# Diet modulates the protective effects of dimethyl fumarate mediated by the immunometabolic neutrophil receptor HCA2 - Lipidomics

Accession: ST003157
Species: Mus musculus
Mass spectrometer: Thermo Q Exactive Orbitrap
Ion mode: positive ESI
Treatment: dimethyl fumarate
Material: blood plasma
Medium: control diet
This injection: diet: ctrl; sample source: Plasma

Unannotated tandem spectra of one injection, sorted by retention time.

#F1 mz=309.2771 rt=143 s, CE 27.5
{"peak_list": [[69.083, 37], [91.948, 88], [91.954, 100], [120.028, 45], [309.281, 74]]}

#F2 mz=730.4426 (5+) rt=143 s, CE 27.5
{"peak_list": [[309.279, 100], [333.011, 28], [585.561, 36], [2126.685, 49]]}

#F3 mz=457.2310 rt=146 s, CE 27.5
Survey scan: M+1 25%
{"peak_list": [[55.914, 10], [91.950, 49], [146.982, 67], [311.259, 24], [452.020, 12], [457.234, 100]]}

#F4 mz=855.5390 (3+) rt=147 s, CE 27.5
{"peak_list": [[177.113, 38], [199.097, 8], [239.149, 9], [283.177, 16], [307.264, 24], [308.268, 10], [309.280, 100], [310.284, 18], [327.203, 13], [371.230, 11], [419.229, 9], [558.909, 8], [1435.857, 8], [1677.719, 9]]}

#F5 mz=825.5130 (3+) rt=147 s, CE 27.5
{"peak_list": [[177.112, 75], [239.150, 46], [281.247, 25], [307.264, 68], [309.279, 100], [382.821, 20], [406.020, 19], [415.258, 23], [471.246, 19], [541.383, 21], [783.165, 27], [837.204, 24], [1066.336, 26], [1088.483, 24]]}

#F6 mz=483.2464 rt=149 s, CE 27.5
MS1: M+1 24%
{"peak_list": [[67.055, 1], [83.086, 3], [86.097, 3], [91.951, 3], [94.951, 1], [95.086, 2], [104.108, 3], [146.982, 32], [184.074, 100], [185.078, 32], [337.275, 13], [359.263, 2], [465.321, 2], [483.250, 3]]}

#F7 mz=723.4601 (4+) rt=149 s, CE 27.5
{"peak_list": [[221.140, 7], [239.152, 10], [283.263, 8], [307.264, 14], [309.280, 100], [310.284, 12], [347.362, 12], [443.421, 10], [1069.968, 12], [1487.792, 11], [1523.604, 12], [1824.964, 13], [2415.353, 14]]}

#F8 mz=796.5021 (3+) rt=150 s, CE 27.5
{"peak_list": [[175.097, 7], [177.113, 45], [221.138, 7], [283.177, 12], [283.263, 12], [307.264, 23], [309.280, 100], [310.282, 15], [327.203, 10], [372.836, 8], [459.280, 8], [482.148, 10], [1869.892, 13], [1874.929, 12]]}

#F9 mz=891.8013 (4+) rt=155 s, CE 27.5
{"peak_list": [[244.338, 10], [262.829, 12], [276.613, 11], [283.177, 16], [283.263, 12], [309.280, 100], [310.284, 19], [459.280, 12], [545.356, 21], [610.495, 13], [702.655, 14], [1041.028, 15], [1262.961, 19]]}

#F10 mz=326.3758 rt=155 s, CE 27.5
{"peak_list": [[91.949, 1], [186.222, 1], [326.379, 100]]}

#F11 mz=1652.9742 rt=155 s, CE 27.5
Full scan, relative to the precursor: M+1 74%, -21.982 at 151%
{"peak_list": [[146.982, 12], [160.518, 9], [216.510, 10], [222.137, 11], [242.567, 13], [483.250, 49], [507.249, 100], [542.322, 17], [543.329, 15], [566.326, 55], [590.320, 14], [641.293, 16], [690.532, 17], [733.110, 18]]}

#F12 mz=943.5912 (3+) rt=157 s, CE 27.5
{"peak_list": [[283.175, 11], [307.264, 21], [309.280, 100], [310.283, 15], [412.895, 8], [415.256, 10], [419.230, 11], [424.343, 10], [459.283, 12], [1057.443, 8], [1321.525, 10], [1551.870, 11], [1813.662, 10], [1924.609, 9]]}
